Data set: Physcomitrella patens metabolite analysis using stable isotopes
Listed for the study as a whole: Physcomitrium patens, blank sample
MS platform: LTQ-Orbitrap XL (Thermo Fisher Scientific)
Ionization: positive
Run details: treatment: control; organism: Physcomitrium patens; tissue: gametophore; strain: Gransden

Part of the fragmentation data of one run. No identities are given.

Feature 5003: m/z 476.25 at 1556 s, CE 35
Dominant, > 60 %: 458.77
Major, 25–60 %: 440.95	175.19	192.97	211.03
Minor, 5–25 %: 423.08	457.71	440.17
Trace, ≤ 5 %: 249.00

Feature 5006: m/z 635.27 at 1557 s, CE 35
Dominant, > 60 %: 617.18
Minor, 5–25 %: 605.19	618.25	607.22	606.23	615.23	472.19
Trace, ≤ 5 %: 498.09	589.25

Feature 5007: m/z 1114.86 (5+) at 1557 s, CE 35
Dominant, > 60 %: 1352.58
Major, 25–60 %: 1081.14	1331.64	1365.04	1368.65	1327.68	1279.27	1364.22	1336.38
Minor, 5–25 %: 1330.78	1348.16	1356.41	1368.01	1370.87

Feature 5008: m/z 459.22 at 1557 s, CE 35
Dominant, > 60 %: 175.09	441.32	390.40	440.64	427.96
Major, 25–60 %: 210.96	450.02	193.17	423.02
Minor, 5–25 %: 377.27	133.05	192.50	209.14	251.12

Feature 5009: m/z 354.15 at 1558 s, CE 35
Dominant, > 60 %: 336.07
Trace, ≤ 5 %: 189.11

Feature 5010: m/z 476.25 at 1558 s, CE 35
Dominant, > 60 %: 459.00	193.21
Major, 25–60 %: 175.10	440.95	458.33	211.03	457.72
Minor, 5–25 %: 423.19	440.29	249.00	405.12	329.37	466.58	192.60

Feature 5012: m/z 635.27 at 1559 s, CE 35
Dominant, > 60 %: 617.14
Major, 25–60 %: 605.20
Minor, 5–25 %: 618.21	615.22	606.25	607.20	589.30	472.24
Trace, ≤ 5 %: 468.09

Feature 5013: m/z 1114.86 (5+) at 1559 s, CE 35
Dominant, > 60 %: 1352.44
Major, 25–60 %: 1368.59	1081.14	1356.56	1364.80	1348.00	1331.84
Minor, 5–25 %: 1351.57	1278.79	1102.32	1324.23	1312.93	1097.20	1371.23

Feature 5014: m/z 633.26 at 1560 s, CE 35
Dominant, > 60 %: 605.16
Major, 25–60 %: 615.14
Minor, 5–25 %: 587.35
Trace, ≤ 5 %: 597.36

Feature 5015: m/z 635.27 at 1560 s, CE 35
Dominant, > 60 %: 618.27
Minor, 5–25 %: 617.62	608.18	590.28	473.24
Trace, ≤ 5 %: 499.29

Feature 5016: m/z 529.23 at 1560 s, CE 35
Dominant, > 60 %: 510.94	263.25
Major, 25–60 %: 281.24	493.09
Minor, 5–25 %: 443.22	280.64	245.10	413.22	492.30	279.13	428.98	435.00	485.20	519.90

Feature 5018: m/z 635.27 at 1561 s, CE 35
Dominant, > 60 %: 617.10
Major, 25–60 %: 605.21
Minor, 5–25 %: 618.25	606.23	615.24	607.22	472.28	589.29	468.26

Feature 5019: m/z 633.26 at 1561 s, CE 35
Dominant, > 60 %: 605.19
Minor, 5–25 %: 615.15	587.16

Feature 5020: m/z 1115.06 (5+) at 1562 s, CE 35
Dominant, > 60 %: 1352.45	1365.07
Major, 25–60 %: 1081.28	1368.30	1356.37	1360.80	1331.76	1330.56	1327.65	1364.10
Minor, 5–25 %: 1336.62	1369.25	1279.59	1089.07

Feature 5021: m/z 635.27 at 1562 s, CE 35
Dominant, > 60 %: 618.33
Minor, 5–25 %: 617.72	608.24	590.27	473.29

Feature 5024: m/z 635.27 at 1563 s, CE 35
Dominant, > 60 %: 617.32	605.15
Major, 25–60 %: 616.70	618.23	606.20
Minor, 5–25 %: 615.16	607.26	498.15	589.23
Trace, ≤ 5 %: 472.27	468.22	587.33	608.23

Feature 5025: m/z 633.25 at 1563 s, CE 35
Dominant, > 60 %: 605.19
Minor, 5–25 %: 615.13	587.21

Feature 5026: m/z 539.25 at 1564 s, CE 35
Dominant, > 60 %: 291.04
Minor, 5–25 %: 273.12	520.94
Trace, ≤ 5 %: 255.28	503.19

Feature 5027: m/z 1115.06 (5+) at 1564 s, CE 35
Dominant, > 60 %: 1352.76	1081.39
Major, 25–60 %: 1352.08	1368.65	1356.77	1364.32	1327.83	1330.86	1278.91	1365.35	1371.20	1355.82	1332.06	1348.41

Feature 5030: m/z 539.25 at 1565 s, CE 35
Dominant, > 60 %: 291.12
Minor, 5–25 %: 273.27	520.92
Trace, ≤ 5 %: 503.04

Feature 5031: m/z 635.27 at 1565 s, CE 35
Dominant, > 60 %: 617.18
Minor, 5–25 %: 607.26	606.45	589.24	472.32
Trace, ≤ 5 %: 498.25

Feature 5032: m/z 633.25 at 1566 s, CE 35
Dominant, > 60 %: 605.18
Minor, 5–25 %: 615.16	587.26
Trace, ≤ 5 %: 470.12

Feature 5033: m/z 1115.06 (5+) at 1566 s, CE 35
Dominant, > 60 %: 1352.87	1081.15	1352.03
Major, 25–60 %: 1365.31	1356.26	1279.28	1348.02	1368.30	1369.07	1364.57	1328.12	1330.22	1327.44	1370.90

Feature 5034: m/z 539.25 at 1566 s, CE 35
Dominant, > 60 %: 292.09	291.14	521.99
Minor, 5–25 %: 504.22	530.84	274.23	256.23	273.12	496.35
Trace, ≤ 5 %: 197.19	184.18	478.14

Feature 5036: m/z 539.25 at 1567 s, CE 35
Dominant, > 60 %: 291.09
Minor, 5–25 %: 273.22	520.88
Trace, ≤ 5 %: 503.03

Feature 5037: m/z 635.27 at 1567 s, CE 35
Dominant, > 60 %: 617.18
Minor, 5–25 %: 607.22	606.34	589.33
Trace, ≤ 5 %: 472.26

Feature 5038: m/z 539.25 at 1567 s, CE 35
Dominant, > 60 %: 292.17
Major, 25–60 %: 291.09
Minor, 5–25 %: 522.19	274.23	504.04	521.58	273.12	530.65
Trace, ≤ 5 %: 531.35	256.10

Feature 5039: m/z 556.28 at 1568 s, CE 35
Dominant, > 60 %: 538.65
Minor, 5–25 %: 537.43	420.17	520.18
Trace, ≤ 5 %: 291.09	546.72	547.54

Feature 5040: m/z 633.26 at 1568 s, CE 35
Dominant, > 60 %: 605.21
Major, 25–60 %: 615.21
Minor, 5–25 %: 470.19	587.24

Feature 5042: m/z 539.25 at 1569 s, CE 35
Dominant, > 60 %: 291.09
Minor, 5–25 %: 273.26
Trace, ≤ 5 %: 502.99	520.99

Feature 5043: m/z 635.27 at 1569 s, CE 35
Dominant, > 60 %: 617.21
Minor, 5–25 %: 607.21	589.17
Trace, ≤ 5 %: 472.31

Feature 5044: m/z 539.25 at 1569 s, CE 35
Dominant, > 60 %: 292.10
Major, 25–60 %: 291.09	522.18
Minor, 5–25 %: 274.31	530.63	504.08	273.13	531.37	508.18	496.29
Trace, ≤ 5 %: 523.41

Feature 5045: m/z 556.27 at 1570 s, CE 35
Dominant, > 60 %: 538.16
Major, 25–60 %: 539.02
Minor, 5–25 %: 420.10	547.31	520.30	409.17	496.23	287.39	512.19	426.44
Trace, ≤ 5 %: 533.90	290.18	521.30	524.42

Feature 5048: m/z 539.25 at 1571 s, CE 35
Dominant, > 60 %: 291.10
Minor, 5–25 %: 273.27	520.73
Trace, ≤ 5 %: 503.08

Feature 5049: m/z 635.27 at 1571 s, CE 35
Dominant, > 60 %: 617.21
Minor, 5–25 %: 607.21	589.20
Trace, ≤ 5 %: 472.31	468.28

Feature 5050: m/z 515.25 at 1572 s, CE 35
Dominant, > 60 %: 249.20	497.27
Major, 25–60 %: 267.11
Minor, 5–25 %: 496.59	479.13	231.29	471.17	193.13	211.19	461.27
Trace, ≤ 5 %: 429.31	435.12	423.15

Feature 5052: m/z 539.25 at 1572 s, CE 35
Dominant, > 60 %: 292.20
Major, 25–60 %: 291.08	522.26
Minor, 5–25 %: 274.22	530.87	504.12	521.52	273.09	496.30
Trace, ≤ 5 %: 531.71	255.26	256.31

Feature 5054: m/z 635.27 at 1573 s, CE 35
Dominant, > 60 %: 617.28
Major, 25–60 %: 605.22	618.23
Minor, 5–25 %: 616.65	606.23	607.20	615.21	468.21	589.26
Trace, ≤ 5 %: 472.31

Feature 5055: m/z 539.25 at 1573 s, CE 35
Dominant, > 60 %: 291.16
Minor, 5–25 %: 273.16	521.21	503.23	520.33	255.24
Trace, ≤ 5 %: 197.07

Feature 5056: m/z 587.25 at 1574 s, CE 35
Dominant, > 60 %: 569.26
Minor, 5–25 %: 432.22	450.24

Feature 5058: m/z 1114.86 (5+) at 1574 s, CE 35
Dominant, > 60 %: 1352.81	1352.15	1368.52
Major, 25–60 %: 1327.65	1278.73	1081.04	1356.33	1330.86	1081.70	1331.94	1335.75	1364.68	1360.31	1365.34

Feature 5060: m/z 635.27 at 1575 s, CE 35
Dominant, > 60 %: 617.25
Major, 25–60 %: 605.18	618.20
Minor, 5–25 %: 616.55	606.23	607.26	615.20	468.16	472.22	589.21
Trace, ≤ 5 %: 498.21

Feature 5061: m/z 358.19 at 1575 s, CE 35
Dominant, > 60 %: 340.10
Minor, 5–25 %: 211.01	312.13
Trace, ≤ 5 %: 228.98

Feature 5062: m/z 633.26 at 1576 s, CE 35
Dominant, > 60 %: 605.22
Minor, 5–25 %: 615.11	587.35

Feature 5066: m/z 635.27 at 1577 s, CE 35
Dominant, > 60 %: 617.19
Major, 25–60 %: 618.25	605.21
Minor, 5–25 %: 606.20	615.26	607.23	472.13
Trace, ≤ 5 %: 468.30	589.31

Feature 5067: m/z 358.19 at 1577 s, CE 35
Dominant, > 60 %: 340.13
Minor, 5–25 %: 211.09	312.11
Trace, ≤ 5 %: 229.01

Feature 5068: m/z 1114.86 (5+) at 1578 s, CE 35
Dominant, > 60 %: 1352.19	1356.48
Major, 25–60 %: 1352.82	1097.09	1365.09	1368.10	1368.82	1331.62	1278.91	1371.00	1330.59	1324.13	1327.82	1081.37

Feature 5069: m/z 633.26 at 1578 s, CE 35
Dominant, > 60 %: 605.17
Major, 25–60 %: 615.32
Minor, 5–25 %: 614.69	587.27
Trace, ≤ 5 %: 597.22

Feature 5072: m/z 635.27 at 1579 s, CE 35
Dominant, > 60 %: 617.27
Major, 25–60 %: 618.26
Minor, 5–25 %: 616.67	605.20	472.24	615.20	607.23	468.17	606.22

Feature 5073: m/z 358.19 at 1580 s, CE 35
Dominant, > 60 %: 340.13
Minor, 5–25 %: 211.08	312.12
Trace, ≤ 5 %: 229.06

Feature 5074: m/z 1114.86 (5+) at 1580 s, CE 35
Dominant, > 60 %: 1368.57	1352.13	1352.80	1364.77
Major, 25–60 %: 1327.46	1330.93	1278.96	1080.93	1361.11	1348.28	1356.74	1081.57	1347.48	1097.30

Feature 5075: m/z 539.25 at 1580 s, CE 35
Dominant, > 60 %: 291.10
Major, 25–60 %: 273.15
Minor, 5–25 %: 197.07	521.13	207.27	455.21	189.21	520.42
Trace, ≤ 5 %: 255.22

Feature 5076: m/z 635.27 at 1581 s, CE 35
Dominant, > 60 %: 618.17
Minor, 5–25 %: 473.24
Trace, ≤ 5 %: 608.22

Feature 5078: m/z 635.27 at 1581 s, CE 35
Dominant, > 60 %: 617.17
Major, 25–60 %: 618.26
Minor, 5–25 %: 615.19	472.21	605.20	468.20
Trace, ≤ 5 %: 607.22

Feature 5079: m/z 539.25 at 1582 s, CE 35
Dominant, > 60 %: 291.10
Major, 25–60 %: 273.19
Minor, 5–25 %: 521.08	197.16	207.17
Trace, ≤ 5 %: 255.16	455.23

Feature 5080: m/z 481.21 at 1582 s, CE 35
Dominant, > 60 %: 462.10	444.18	463.08	445.18
Major, 25–60 %: 233.13	215.24
Minor, 5–25 %: 310.01	159.12	187.16	418.18	419.13	436.35	437.28	311.12

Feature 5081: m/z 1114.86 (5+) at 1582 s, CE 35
Dominant, > 60 %: 1352.49
Major, 25–60 %: 1356.41	1368.35	1327.31	1365.08	1081.55
Minor, 5–25 %: 1323.58	1279.00	1348.06	1336.04	1368.96	1331.77	1360.37	1371.15

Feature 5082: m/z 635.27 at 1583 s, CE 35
Dominant, > 60 %: 618.20
Trace, ≤ 5 %: 608.30	473.24

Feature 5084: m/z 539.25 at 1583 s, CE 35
Dominant, > 60 %: 291.09
Minor, 5–25 %: 273.13	521.00
Trace, ≤ 5 %: 255.30

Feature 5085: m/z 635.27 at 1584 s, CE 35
Dominant, > 60 %: 617.16
Minor, 5–25 %: 468.28
Trace, ≤ 5 %: 472.31

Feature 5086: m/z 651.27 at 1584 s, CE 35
Dominant, > 60 %: 633.15
Major, 25–60 %: 414.16
Minor, 5–25 %: 514.15	496.18	605.26
Trace, ≤ 5 %: 277.13

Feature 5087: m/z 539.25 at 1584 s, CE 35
Dominant, > 60 %: 292.18	291.12
Major, 25–60 %: 522.31	274.28
Minor, 5–25 %: 273.12	521.68	197.21	256.06	456.31	207.17	504.17	198.19	208.23
Trace, ≤ 5 %: 496.06

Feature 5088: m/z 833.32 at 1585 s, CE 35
Dominant, > 60 %: 583.07
Minor, 5–25 %: 283.20

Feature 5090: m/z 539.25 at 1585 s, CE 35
Dominant, > 60 %: 291.11
Minor, 5–25 %: 273.11	520.95

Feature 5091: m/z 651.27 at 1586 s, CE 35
Dominant, > 60 %: 633.20
Major, 25–60 %: 414.21
Minor, 5–25 %: 514.17	496.21	605.36

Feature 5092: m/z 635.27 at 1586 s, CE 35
Dominant, > 60 %: 617.20
Minor, 5–25 %: 468.20

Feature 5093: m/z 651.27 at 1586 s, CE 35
Dominant, > 60 %: 634.19
Minor, 5–25 %: 415.20	515.21	414.19	514.16	497.25
Trace, ≤ 5 %: 606.42

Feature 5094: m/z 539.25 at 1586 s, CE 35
Dominant, > 60 %: 292.12
Major, 25–60 %: 291.06	522.00
Minor, 5–25 %: 274.30	273.22	207.25	208.28	456.34	256.27
Trace, ≤ 5 %: 197.16

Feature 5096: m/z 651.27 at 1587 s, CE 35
Dominant, > 60 %: 633.14
Major, 25–60 %: 634.29	414.21
Minor, 5–25 %: 514.10	496.22	415.25	631.28	605.39	515.13
Trace, ≤ 5 %: 277.13

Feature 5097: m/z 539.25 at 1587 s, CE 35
Dominant, > 60 %: 291.09
Major, 25–60 %: 273.15
Minor, 5–25 %: 521.02	197.12
Trace, ≤ 5 %: 255.32

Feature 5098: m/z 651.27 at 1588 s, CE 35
Dominant, > 60 %: 634.15
Minor, 5–25 %: 415.25	515.28	414.21	514.27	497.33
Trace, ≤ 5 %: 606.32

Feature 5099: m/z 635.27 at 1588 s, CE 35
Dominant, > 60 %: 617.24
Minor, 5–25 %: 468.19

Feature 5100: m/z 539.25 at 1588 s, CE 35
Dominant, > 60 %: 292.11
Major, 25–60 %: 291.15	522.26	274.26	273.12
Minor, 5–25 %: 197.07	456.36	207.15	198.21	208.28	190.22	189.12	455.25	256.22

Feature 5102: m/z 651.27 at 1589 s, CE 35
Dominant, > 60 %: 633.20
Major, 25–60 %: 414.20	634.22
Minor, 5–25 %: 514.16	496.18	415.27	631.22	605.31	515.22

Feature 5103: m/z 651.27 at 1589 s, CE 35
Dominant, > 60 %: 634.14
Minor, 5–25 %: 415.15	515.17	414.20	497.23	514.17	606.22

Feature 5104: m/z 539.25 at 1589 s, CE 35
Dominant, > 60 %: 291.08
Major, 25–60 %: 273.22
Minor, 5–25 %: 197.18	207.15	521.17	455.35	189.22	255.28	520.55

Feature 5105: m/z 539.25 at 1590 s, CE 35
Dominant, > 60 %: 523.12
Minor, 5–25 %: 293.19
Trace, ≤ 5 %: 292.14

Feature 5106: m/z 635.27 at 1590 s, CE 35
Dominant, > 60 %: 617.20
Minor, 5–25 %: 468.21
Trace, ≤ 5 %: 607.22

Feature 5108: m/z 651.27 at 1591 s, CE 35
Dominant, > 60 %: 633.14
Major, 25–60 %: 414.20	634.22
Minor, 5–25 %: 514.18	631.25	496.14	415.18	605.17
Trace, ≤ 5 %: 277.15	515.15

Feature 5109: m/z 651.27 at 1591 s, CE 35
Dominant, > 60 %: 634.19
Minor, 5–25 %: 415.19	515.13	414.15	497.22	514.15
Trace, ≤ 5 %: 606.28

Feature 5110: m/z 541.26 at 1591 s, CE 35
Dominant, > 60 %: 523.17
Minor, 5–25 %: 522.54	293.24	292.15

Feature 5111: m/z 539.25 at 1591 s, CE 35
Dominant, > 60 %: 291.09
Major, 25–60 %: 273.17	197.15	207.14	455.29
Minor, 5–25 %: 521.24	189.17	520.54	179.12	255.25
Trace, ≤ 5 %: 231.16	215.15

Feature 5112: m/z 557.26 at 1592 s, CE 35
Dominant, > 60 %: 420.23
Major, 25–60 %: 539.22
Minor, 5–25 %: 394.28	538.43	291.21

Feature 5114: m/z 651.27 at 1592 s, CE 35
Dominant, > 60 %: 633.15
Major, 25–60 %: 414.18	634.22
Minor, 5–25 %: 514.15	631.21	496.19	415.28	605.27
Trace, ≤ 5 %: 515.22	277.10

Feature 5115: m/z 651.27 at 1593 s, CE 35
Dominant, > 60 %: 634.14
Minor, 5–25 %: 415.20	515.17	414.20	514.16	497.27	606.32

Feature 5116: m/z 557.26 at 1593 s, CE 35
Dominant, > 60 %: 420.23
Major, 25–60 %: 539.24
Minor, 5–25 %: 394.25	538.59
Trace, ≤ 5 %: 291.13

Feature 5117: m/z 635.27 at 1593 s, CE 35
Dominant, > 60 %: 617.22
Minor, 5–25 %: 468.18
Trace, ≤ 5 %: 607.34

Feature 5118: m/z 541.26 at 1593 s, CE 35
Dominant, > 60 %: 523.23
Minor, 5–25 %: 522.62	293.26	275.19

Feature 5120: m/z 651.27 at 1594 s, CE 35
Dominant, > 60 %: 633.25
Major, 25–60 %: 414.16	632.58	634.23	631.21	514.18
Minor, 5–25 %: 496.20	415.22	277.18	605.25	515.18
Trace, ≤ 5 %: 623.17

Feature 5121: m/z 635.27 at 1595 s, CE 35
Dominant, > 60 %: 617.24
Minor, 5–25 %: 468.28
Trace, ≤ 5 %: 607.29

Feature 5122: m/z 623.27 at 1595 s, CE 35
Dominant, > 60 %: 605.22
Minor, 5–25 %: 587.20	468.16	577.36	460.24
